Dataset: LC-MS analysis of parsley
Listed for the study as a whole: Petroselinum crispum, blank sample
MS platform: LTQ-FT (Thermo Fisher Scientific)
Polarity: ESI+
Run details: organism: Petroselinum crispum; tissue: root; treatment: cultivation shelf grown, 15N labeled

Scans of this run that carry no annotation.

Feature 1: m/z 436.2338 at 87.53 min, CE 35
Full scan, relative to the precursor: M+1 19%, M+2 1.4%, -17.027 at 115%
325.1820=3,
340.6648=4,
357.3630=5,
361.3730=4,
389.2734=5,
390.4401=6,
400.6589=8,
401.3990=16,
403.3105=3,
417.3374=23,
418.3582=30,
419.1116=100

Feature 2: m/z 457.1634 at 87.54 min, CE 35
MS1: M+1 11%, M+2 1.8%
146.9399=13,
179.1154=44,
183.0473=13,
185.1927=25,
208.0232=26,
247.0593=25,
271.0083=17,
298.2780=14,
308.2739=17,
315.2947=22,
317.3736=17,
331.1560=40,
336.2805=18,
341.3190=38,
358.2225=18,
366.1418=16,
366.8408=13,
371.8517=30,
373.3578=40,
375.2173=18,
396.7196=92,
398.3255=16,
408.4868=22,
421.3484=14,
424.8102=67,
429.3799=18,
438.8276=100,
448.4895=13

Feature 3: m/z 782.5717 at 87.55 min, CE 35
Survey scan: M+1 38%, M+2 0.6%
328.6811=40,
381.4240=29,
397.1815=34,
430.2706=21,
449.8099=21,
450.7680=32,
452.4228=100,
467.9443=42,
481.8506=46,
497.4280=23,
518.4460=27,
520.5941=67,
526.5364=33,
529.1578=21,
530.4894=29,
531.2673=23,
543.3600=40,
555.5624=21,
572.1907=27,
577.2571=43,
605.6847=21,
677.7924=27,
722.6161=21,
723.5046=25,
736.2018=23,
740.4330=23,
745.5109=38,
764.2867=61

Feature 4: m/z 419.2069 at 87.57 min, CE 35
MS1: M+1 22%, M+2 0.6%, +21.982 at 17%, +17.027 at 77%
150.9180=43,
168.8753=23,
189.1851=8,
207.1021=16,
211.0315=3,
215.2162=5,
229.1075=10,
231.0244=66,
239.1525=8,
241.1509=4,
243.2218=5,
255.0215=22,
257.0983=7,
298.0898=6,
307.0978=12,
323.3216=7,
337.0139=6,
341.2993=4,
342.3433=4,
345.4000=9,
359.2809=33,
369.0981=4,
387.2643=11,
391.2585=11,
400.1035=11,
401.2844=100,
403.2968=3,
404.4292=5

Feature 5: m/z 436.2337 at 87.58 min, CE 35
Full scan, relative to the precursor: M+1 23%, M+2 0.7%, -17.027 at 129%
238.7635=3,
281.1757=5,
347.2681=4,
363.3898=5,
375.3669=6,
390.9513=5,
401.4008=23,
405.2838=3,
412.6687=7,
417.4394=31,
418.2523=12,
418.9778=100,
419.9089=4,
426.6845=7

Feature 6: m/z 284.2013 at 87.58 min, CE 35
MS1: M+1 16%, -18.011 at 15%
122.0751=7,
130.0235=23,
144.0419=4,
156.0806=36,
157.0374=100,
158.0545=12,
160.0197=4,
161.0638=5,
168.0143=8,
170.0379=9,
171.0585=6,
172.0775=10,
174.0795=5,
182.1449=5,
183.1020=4,
184.0550=6,
185.1099=9,
186.0480=20,
198.1428=6,
199.0637=18,
200.0865=29,
213.1261=5,
214.1579=5,
241.2871=4,
242.2286=16,
254.2242=15,
256.2538=81,
266.2208=15

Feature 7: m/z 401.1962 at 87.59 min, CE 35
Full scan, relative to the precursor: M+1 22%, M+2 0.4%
129.0049=23,
130.9886=22,
141.0047=46,
145.0288=24,
153.0071=30,
154.9959=73,
159.1148=24,
167.0601=30,
169.0426=50,
171.0787=25,
183.0915=28,
197.1635=26,
211.1198=37,
215.0960=38,
225.2083=38,
229.0821=48,
243.1477=47,
255.1802=27,
263.0627=28,
283.2353=45,
303.1129=42,
313.2078=100,
317.1221=66,
331.0881=52,
339.2297=41,
355.2324=48,
383.1750=96,
384.1717=25

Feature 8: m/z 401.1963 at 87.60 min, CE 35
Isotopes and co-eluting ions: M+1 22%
131.0252=23,
140.9708=49,
145.0456=21,
153.0882=30,
155.0513=71,
159.0309=25,
167.0559=31,
169.0589=56,
171.1492=22,
183.0875=32,
197.1605=29,
211.2138=44,
213.1405=25,
215.1283=35,
225.1696=41,
229.1039=45,
243.1114=56,
255.2833=23,
263.0402=33,
283.2697=43,
285.2085=25,
303.1267=43,
313.2210=100,
317.1025=78,
331.1861=54,
339.1956=47,
355.2307=49,
383.1712=100

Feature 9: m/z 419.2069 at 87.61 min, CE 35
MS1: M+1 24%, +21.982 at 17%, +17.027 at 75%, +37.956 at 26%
132.9375=5,
147.0360=5,
151.0315=78,
151.9513=9,
168.8934=35,
187.0491=9,
189.1346=8,
211.1458=5,
213.1738=4,
214.9434=4,
231.0814=100,
232.1465=6,
247.1684=4,
248.9648=4,
255.1540=29,
256.0981=5,
299.3016=5,
307.1965=6,
313.1116=4,
323.3220=8,
335.2722=7,
346.3196=4,
359.2831=32,
360.2829=5,
391.3604=9,
401.2981=37,
402.2674=28,
410.9958=4

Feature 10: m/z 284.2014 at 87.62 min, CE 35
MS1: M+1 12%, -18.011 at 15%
121.9364=8,
129.9904=23,
144.0524=5,
156.0252=31,
157.0471=100,
158.0526=11,
160.0110=4,
161.0744=4,
167.9818=8,
170.0214=8,
171.1086=5,
172.0938=10,
174.1429=4,
182.1157=5,
183.1105=4,
184.0963=7,
185.0338=9,
186.0380=21,
198.2527=7,
199.0680=17,
200.0826=27,
213.1456=5,
214.1926=4,
228.1397=4,
242.1852=15,
254.2314=14,
256.1960=83,
266.2104=15

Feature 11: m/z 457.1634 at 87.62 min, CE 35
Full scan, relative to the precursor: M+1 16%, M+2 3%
148.9780=19,
169.1403=22,
198.1247=19,
210.0795=17,
218.2456=19,
251.1468=20,
287.0958=14,
292.0756=19,
300.1865=19,
302.3352=15,
309.9973=14,
319.8487=24,
328.8979=23,
337.4162=14,
357.0843=27,
358.3334=15,
367.1104=14,
368.6944=34,
372.4044=39,
373.3515=35,
401.2652=15,
409.2072=18,
421.3773=24,
438.5056=76,
439.4161=100,
440.0910=15,
447.5075=25,
448.2547=20

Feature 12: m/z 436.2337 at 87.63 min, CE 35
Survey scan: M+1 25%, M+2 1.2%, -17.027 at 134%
185.1456=4,
189.0453=4,
275.0355=4,
285.1222=3,
339.1849=6,
352.3439=5,
353.3538=4,
372.1528=5,
373.3475=7,
374.0899=3,
377.3003=5,
379.3239=6,
387.2952=4,
391.0501=9,
393.8728=4,
401.3061=13,
405.1174=9,
418.4522=37,
419.1858=100,
420.1194=14

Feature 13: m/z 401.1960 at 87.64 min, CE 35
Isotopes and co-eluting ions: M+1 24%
131.0201=23,
141.0577=46,
145.1559=22,
153.0700=27,
155.0650=71,
159.0392=21,
167.0865=32,
169.0465=50,
183.1104=31,
185.0898=20,
195.0860=19,
197.1393=28,
211.1353=42,
213.1511=21,
215.1409=34,
225.2569=37,
229.1922=40,
243.1235=51,
255.2327=27,
263.0472=31,
283.2350=39,
303.1866=44,
313.2293=89,
317.1595=66,
331.1971=43,
339.2211=43,
355.2783=47,
383.1688=100

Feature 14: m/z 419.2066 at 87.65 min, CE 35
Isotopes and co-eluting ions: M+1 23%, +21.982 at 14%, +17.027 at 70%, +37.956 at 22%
133.0088=5,
147.0838=4,
151.0307=61,
151.8901=5,
168.8936=26,
189.1685=11,
207.1162=14,
213.0757=7,
231.0766=100,
232.0506=9,
243.1070=7,
255.1080=23,
261.1645=5,
275.0723=5,
281.2229=5,
283.0721=5,
307.1734=12,
313.2910=5,
315.3453=5,
321.2262=9,
323.2101=7,
345.2395=10,
359.2722=20,
360.3579=6,
387.2444=5,
391.3835=9,
401.1671=37,
402.1826=11

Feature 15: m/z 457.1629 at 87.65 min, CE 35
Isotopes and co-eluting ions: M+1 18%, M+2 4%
146.8607=56,
154.8804=93,
185.0166=41,
186.0562=74,
193.2179=41,
194.1908=45,
205.0331=41,
221.0227=45,
230.7327=37,
253.1258=96,
255.1509=41,
306.2969=37,
311.2274=41,
312.9993=56,
325.2076=56,
331.1207=48,
361.2236=82,
363.2604=45,
366.1974=45,
383.2551=52,
385.3585=41,
387.1990=41,
389.4454=41,
397.0189=100,
397.6779=41,
414.4040=52,
415.1178=37,
424.8749=48

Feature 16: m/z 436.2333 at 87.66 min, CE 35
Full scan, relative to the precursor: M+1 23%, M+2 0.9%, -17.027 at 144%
134.1089=3,
259.2672=4,
269.0296=4,
295.1591=4,
301.3619=5,
320.1851=4,
333.2657=4,
337.3752=4,
349.1805=3,
353.2613=6,
359.2392=4,
367.2671=3,
372.0211=6,
373.3004=19,
381.3899=4,
387.2689=5,
393.3216=9,
398.3689=4,
401.3562=23,
402.1644=5,
405.1140=8,
406.4644=3,
418.4243=14,
419.2471=100,
420.3020=16,
427.6980=4

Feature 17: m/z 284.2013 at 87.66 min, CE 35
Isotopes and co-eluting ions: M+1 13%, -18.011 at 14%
122.0367=7,
130.0815=25,
144.1561=4,
156.0072=29,
157.0031=100,
158.0994=12,
160.0775=4,
168.0201=7,
170.1402=9,
171.0858=5,
172.1141=11,
174.0709=5,
182.0916=5,
183.0665=4,
184.1070=7,
185.0322=10,
186.0366=22,
198.0764=6,
199.0920=17,
200.0851=30,
213.1649=5,
214.2070=4,
228.2482=4,
242.1952=13,
254.1845=15,
256.2655=85,
266.2009=16,
282.2382=3

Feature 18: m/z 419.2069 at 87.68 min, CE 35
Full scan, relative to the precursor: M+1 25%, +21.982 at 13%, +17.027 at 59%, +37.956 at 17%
123.0029=4,
133.1057=5,
151.0328=67,
152.0742=9,
168.9967=30,
189.1122=8,
207.1262=19,
208.1349=4,
215.1689=5,
230.9413=100,
231.9963=9,
243.2221=5,
247.2450=5,
249.2419=4,
255.0618=28,
256.2257=4,
261.3201=5,
281.1398=4,
307.1622=6,
313.2433=4,
321.1839=5,
323.2447=9,
359.2245=18,
360.3319=6,
373.2029=4,
391.2939=6,
401.2356=35,
402.3772=15

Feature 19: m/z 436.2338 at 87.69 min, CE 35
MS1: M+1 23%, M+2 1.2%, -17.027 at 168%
152.9670=8,
175.0150=6,
179.1694=6,
181.0538=7,
210.0175=6,
241.2326=10,
244.1798=7,
256.8841=6,
273.2268=7,
275.2704=7,
283.3022=20,
284.9941=7,
289.1327=14,
331.2428=8,
334.1633=9,
335.2489=15,
357.2326=6,
372.3218=12,
373.2982=7,
377.2320=7,
380.1673=5,
381.3446=7,
393.3076=8,
394.3213=5,
405.3137=27,
418.8038=91,
419.4486=100,
424.7652=6

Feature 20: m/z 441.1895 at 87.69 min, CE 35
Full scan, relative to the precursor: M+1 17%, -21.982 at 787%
199.0713=17,
249.1302=4,
303.1162=22,
367.8672=5,
379.3487=4,
381.2926=30,
423.2549=100,
424.3651=3

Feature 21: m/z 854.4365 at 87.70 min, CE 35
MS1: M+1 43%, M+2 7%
485.2568=47,
551.8701=54,
560.1303=35,
564.5468=35,
627.2602=77,
644.3630=42,
682.0662=39,
684.1829=50,
688.5902=46,
698.4784=39,
705.8652=100,
770.4872=42,
824.6619=63

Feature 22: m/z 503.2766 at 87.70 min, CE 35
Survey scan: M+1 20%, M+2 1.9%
168.1016=3,
230.8822=3,
247.0525=5,
272.2750=4,
273.0449=5,
275.2029=3,
299.2388=3,
311.3276=4,
315.3345=4,
325.2856=5,
340.2169=3,
351.3050=4,
358.3232=4,
359.4270=9,
397.3044=18,
401.2795=50,
405.2481=4,
417.2369=4,
419.0001=100,
429.3277=4,
443.2037=15,
457.3104=4,
461.0721=10,
475.4862=3,
485.5038=48

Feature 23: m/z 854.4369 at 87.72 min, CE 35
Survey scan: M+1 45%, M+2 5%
436.7392=84,
449.4760=52,
585.0536=33,
629.8440=65,
639.2344=39,
653.1786=39,
688.3817=61,
705.7149=68,
725.3636=51,
754.3473=45,
755.7161=32,
759.5255=48,
793.7026=86,
805.5484=48,
826.8879=81,
835.4901=100,
836.4637=51

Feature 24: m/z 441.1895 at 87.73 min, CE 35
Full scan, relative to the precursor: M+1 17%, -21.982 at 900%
199.0388=30,
249.1589=8,
303.2206=28,
379.2828=5,
381.2155=53,
397.2285=5,
423.1706=100,
424.2393=9,
431.2926=4

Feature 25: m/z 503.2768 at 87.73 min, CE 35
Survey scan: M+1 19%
149.0491=5,
221.0650=9,
233.1899=7,
243.0885=15,
361.3114=9,
370.4531=6,
373.2343=13,
379.3914=13,
392.7265=7,
397.1380=13,
399.3552=7,
401.1738=75,
415.3271=12,
418.9036=100,
429.4833=5,
443.2638=45,
456.8639=5,
471.2414=6,
485.3936=73

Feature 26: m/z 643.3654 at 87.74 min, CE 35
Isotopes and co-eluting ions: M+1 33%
271.2535=10,
329.2979=13,
331.3108=10,
341.2883=10,
343.3770=10,
345.2249=12,
355.3942=17,
357.3442=12,
365.2536=12,
369.3977=16,
383.2398=18,
401.3661=10,
413.3328=18,
439.4357=12,
453.4274=12,
467.4522=87,
468.3128=11,
471.3057=18,
483.5401=10,
493.2941=15,
504.3844=11,
517.2815=11,
545.1513=20,
555.5668=13,
559.4178=26,
583.5336=48,
615.4534=19,
625.3499=100

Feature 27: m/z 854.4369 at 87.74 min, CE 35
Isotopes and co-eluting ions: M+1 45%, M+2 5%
306.2106=31,
455.1459=22,
519.0847=22,
544.4728=51,
573.6550=31,
627.2219=31,
639.4479=29,
647.6631=27,
707.2883=59,
755.1888=38,
756.9420=29,
793.6535=29,
810.9792=24,
812.8027=47,
827.5831=29,
837.3465=100

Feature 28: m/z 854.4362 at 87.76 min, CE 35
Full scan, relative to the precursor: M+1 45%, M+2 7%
484.4728=26,
606.5535=21,
664.7455=19,
789.6197=45,
810.1865=60,
811.2670=23,
835.4513=100,
836.7900=34

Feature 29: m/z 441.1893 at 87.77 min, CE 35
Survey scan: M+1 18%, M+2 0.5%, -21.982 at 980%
199.0223=26,
249.1665=8,
303.1295=31,
319.3255=4,
367.9344=5,
381.3458=49,
412.4973=3,
423.2954=100,
424.2661=4

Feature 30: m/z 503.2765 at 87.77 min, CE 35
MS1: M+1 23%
205.0172=10,
207.0336=8,
217.1873=11,
227.2639=11,
227.9810=7,
230.9498=9,
269.2953=10,
275.1977=9,
289.2629=9,
293.2132=7,
328.2460=7,
333.2395=7,
375.4413=9,
387.4481=12,
397.2231=26,
401.2975=53,
412.0239=13,
419.0004=89,
428.9978=7,
443.0873=46,
445.3559=7,
448.3494=9,
459.7182=9,
469.5552=9,
485.3024=100

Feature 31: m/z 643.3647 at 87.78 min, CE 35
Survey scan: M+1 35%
285.2015=10,
299.2634=10,
327.3508=11,
329.3491=10,
341.2387=11,
343.2787=12,
355.3090=17,
369.2300=21,
383.3773=12,
387.3534=12,
397.3829=8,
413.4556=14,
439.3911=14,
453.4864=15,
467.4131=80,
468.5063=9,
471.5299=22,
493.2681=18,
505.4882=10,
517.5390=11,
531.3405=12,
545.4717=13,
555.5460=13,
559.3363=26,
583.4984=46,
607.4226=8,
615.3770=17,
625.4987=100

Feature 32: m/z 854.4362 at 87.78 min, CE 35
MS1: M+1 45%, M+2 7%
387.0528=56,
421.3697=26,
455.2271=46,
475.2893=33,
583.3489=33,
609.7220=46,
616.1545=40,
693.5649=36,
696.9828=76,
707.1573=100,
811.4660=60,
814.8656=53,
823.5134=30,
826.8349=86,
827.7283=57,
837.3072=36,
837.9479=36

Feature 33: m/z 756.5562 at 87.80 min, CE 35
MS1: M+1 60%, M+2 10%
441.5130=45,
478.5554=58,
496.0794=33,
500.3968=96,
518.0395=29,
551.5955=37,
574.3929=33,
579.1910=29,
583.6219=27,
593.8455=25,
608.2314=27,
611.4070=42,
614.4797=21,
615.5447=44,
621.6589=23,
632.2468=33,
644.0693=43,
644.7084=46,
662.6435=23,
693.6538=25,
696.3142=21,
697.6777=100,
719.5140=44,
725.3167=21,
730.5073=31,
737.7599=25,
738.4792=35,
747.0884=49

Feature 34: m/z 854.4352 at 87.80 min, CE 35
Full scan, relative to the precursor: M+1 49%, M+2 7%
368.0117=52,
451.5225=56,
672.9296=100,
707.6445=65,
717.6666=39,
783.9175=53,
794.4890=44,
823.9662=38,
837.1177=47

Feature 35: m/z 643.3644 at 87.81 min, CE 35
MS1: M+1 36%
273.1064=10,
317.3810=9,
329.3929=11,
343.3260=8,
345.3421=10,
355.2260=24,
369.3702=19,
383.3354=10,
387.3644=14,
401.4121=11,
413.3412=16,
441.4088=10,
453.3040=21,
455.3374=15,
467.4462=100,
468.4181=12,
471.3516=19,
483.5455=13,
493.3594=19,
505.3755=15,
517.3235=9,
545.3152=22,
555.5051=15,
559.3677=27,
583.4417=54,
607.5479=12,
615.3629=25,
625.4040=96

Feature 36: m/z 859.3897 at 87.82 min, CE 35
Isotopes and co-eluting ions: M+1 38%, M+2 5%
290.2705=12,
441.3468=100,
443.3973=17,
509.2001=11,
544.4915=31,
549.6072=24,
556.3733=17,
592.6174=17,
601.1572=11,
617.6311=27,
711.6594=40,
773.0607=19,
784.3459=23,
805.5073=11,
827.4975=15,
841.6553=24

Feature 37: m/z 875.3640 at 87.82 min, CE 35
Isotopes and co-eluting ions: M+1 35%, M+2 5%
327.1073=40,
425.3032=17,
498.3210=23,
503.6669=34,
564.3716=28,
620.5466=58,
649.9310=34,
695.3062=36,
707.1813=24,
722.6650=21,
725.3802=26,
795.2818=38,
813.4402=24,
818.3366=19,
839.2007=21,
856.5020=34,
857.4750=100

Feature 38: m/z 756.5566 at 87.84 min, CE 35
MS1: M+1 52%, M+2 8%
433.3404=11,
467.5403=18,
500.3995=100,
507.6748=12,
515.4631=26,
526.4094=30,
537.3845=12,
543.2369=16,
557.4617=13,
564.8180=22,
566.9059=17,
578.2560=13,
581.5748=12,
607.1463=32,
644.7657=14,
647.0467=18,
669.7075=23,
673.5775=13,
695.6467=30,
697.5737=44,
709.2654=11,
710.3122=12,
711.3347=13,
724.6733=16,
736.8851=16,
738.0070=64,
738.7153=20,
739.8636=30

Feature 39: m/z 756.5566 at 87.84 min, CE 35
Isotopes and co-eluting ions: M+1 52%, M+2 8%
253.2576=13,
323.2696=12,
395.2108=11,
401.3481=13,
403.1532=20,
478.2419=28,
479.2197=13,
493.4526=12,
495.4429=15,
496.3151=11,
500.4087=18,
501.2625=23,
538.4019=19,
539.4112=38,
551.3947=47,
581.4826=36,
593.4905=29,
619.5911=17,
632.6711=15,
633.4602=11,
659.6407=81,
674.5423=100,
675.4426=22,
679.7672=16,
697.4088=62,
714.3585=13,
727.0892=15,
739.4537=64

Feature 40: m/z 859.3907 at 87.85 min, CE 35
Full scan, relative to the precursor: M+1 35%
401.4625=16,
441.3026=100,
460.3399=11,
484.5757=8,
489.3977=12,
491.4512=10,
530.5070=18,
546.6471=29,
553.7929=15,
697.5042=10,
720.1229=29,
780.5028=15,
788.1032=14,
840.4719=68,
841.8231=20

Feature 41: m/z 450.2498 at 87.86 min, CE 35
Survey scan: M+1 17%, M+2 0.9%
150.9679=4,
230.9595=13,
401.2920=100,
418.9900=31,
432.3714=3

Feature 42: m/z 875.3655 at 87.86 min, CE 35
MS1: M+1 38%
398.1449=82,
517.5818=57,
533.4319=35,
583.2488=35,
621.4631=85,
645.7027=50,
665.6235=89,
689.6400=39,
693.4321=39,
730.5714=46,
756.6989=39,
774.1759=28,
781.3899=43,
813.7845=53,
824.4769=64,
825.1208=100,
830.1409=50,
840.2833=46,
856.4354=64,
857.2747=43,
858.3573=57

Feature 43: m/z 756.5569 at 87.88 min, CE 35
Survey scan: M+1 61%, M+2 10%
380.0421=29,
432.2067=31,
439.4827=27,
449.3426=23,
478.5853=33,
483.7396=29,
496.2180=97,
500.4299=100,
518.5256=46,
535.4931=52,
546.2534=38,
547.4761=31,
551.6179=52,
554.7155=25,
601.4990=25,
617.3297=23,
641.4069=27,
643.2586=27,
670.8790=25,
671.5383=23,
675.4296=35,
693.3356=39,
697.3644=27,
711.3607=25,
712.5404=38,
724.3011=31,
737.7021=50,
738.7612=40

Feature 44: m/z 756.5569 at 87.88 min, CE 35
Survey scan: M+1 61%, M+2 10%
415.2259=33,
478.5450=41,
479.4106=20,
496.5679=31,
500.6531=62,
501.4941=38,
503.3152=29,
521.3171=20,
532.9482=28,
539.1674=61,
539.9107=25,
551.4822=49,
561.4650=37,
565.4777=56,
605.5131=41,
607.2961=22,
630.6428=30,
643.4755=29,
644.3961=22,
659.4661=85,
674.5363=43,
697.5639=100,
698.6816=19,
707.3898=20,
719.1343=24,
721.5426=54,
739.7559=20,
747.4177=19

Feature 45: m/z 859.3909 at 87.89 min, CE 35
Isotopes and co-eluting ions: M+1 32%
423.3285=22,
441.4416=100,
549.6075=7,
631.3599=10,
640.3811=8,
690.4495=6,
695.4211=10,
709.6714=8,
711.4449=8,
712.4219=19,
729.1939=9,
735.2663=6,
737.0330=10,
782.7393=14,
799.3446=20,
804.4573=11,
811.9318=17,
815.6255=18,
823.1036=14,
827.7213=16,
831.5860=26,
840.5912=31,
841.6114=48

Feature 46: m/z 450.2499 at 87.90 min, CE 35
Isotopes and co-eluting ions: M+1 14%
231.0529=18,
401.2766=100,
418.9776=42,
432.3280=5

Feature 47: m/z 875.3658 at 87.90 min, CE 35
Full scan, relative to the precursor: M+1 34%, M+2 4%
377.0361=22,
387.1024=37,
427.2047=37,
429.0958=25,
479.5509=40,
499.7318=62,
527.4907=35,
548.4914=27,
595.4719=27,
641.3649=32,
675.4303=50,
677.2335=32,
730.2708=35,
745.6474=27,
779.7086=40,
815.5534=29,
838.9174=30,
842.4382=39,
847.5972=49,
856.6932=37,
857.8082=100

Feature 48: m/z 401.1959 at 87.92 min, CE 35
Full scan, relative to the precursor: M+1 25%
131.0349=22,
141.0503=43,
145.0513=22,
153.0279=26,
155.0186=69,
167.0157=31,
169.0717=53,
171.0260=20,
179.1247=19,
183.1465=32,
197.1433=22,
199.1209=21,
211.1407=38,
213.1911=20,
215.1429=36,
225.1836=38,
229.1336=40,
243.2576=53,
255.1611=27,
263.1500=28,
283.1782=45,
303.0801=43,
313.1545=83,
317.1092=76,
331.2303=40,
339.2136=52,
355.2719=50,
383.1328=100

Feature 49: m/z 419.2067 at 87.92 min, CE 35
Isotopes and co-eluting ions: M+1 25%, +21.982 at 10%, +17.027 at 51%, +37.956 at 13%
146.9891=5,
150.9528=58,
168.9705=25,
189.0837=9,
207.1751=14,
231.0572=85,
241.2027=4,
255.0692=33,
261.2370=4,
271.1452=4,
281.0407=5,
301.3081=4,
303.1655=4,
307.2682=11,
313.2871=6,
321.1566=6,
323.3224=14,
331.3155=5,
341.3591=3,
345.1483=6,
347.2677=4,
355.1708=4,
359.3568=13,
373.3890=4,
391.3097=10,
400.1118=4,
401.1877=100

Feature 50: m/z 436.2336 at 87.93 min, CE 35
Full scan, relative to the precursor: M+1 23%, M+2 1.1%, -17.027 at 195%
269.0330=13,
280.9230=24,
291.2581=42,
305.2188=13,
324.4031=13,
329.3255=24,
333.3270=19,
336.2690=31,
373.3409=24,
375.1100=27,
376.4296=22,
377.7996=40,
381.1349=19,
391.3122=15,
400.7718=35,
401.4153=12,
403.4752=25,
404.2891=13,
405.1453=22,
407.3890=50,
417.4597=100,
418.4254=50,
420.2982=15,
427.9359=18

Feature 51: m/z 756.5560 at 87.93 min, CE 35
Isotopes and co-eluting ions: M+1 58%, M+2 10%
353.3029=15,
383.1793=19,
413.0207=22,
441.2284=23,
478.5159=29,
481.4907=22,
499.2968=14,
503.5026=20,
520.9534=14,
551.6365=43,
553.5022=30,
561.3748=41,
581.6590=15,
593.3053=47,
612.4868=20,
620.3633=29,
625.5452=14,
626.4198=25,
657.2010=18,
659.2664=100,
670.0035=20,
674.4574=74,
693.4699=27,
697.5744=69,
701.6182=15,
712.1851=18,
721.4231=19,
739.1097=70
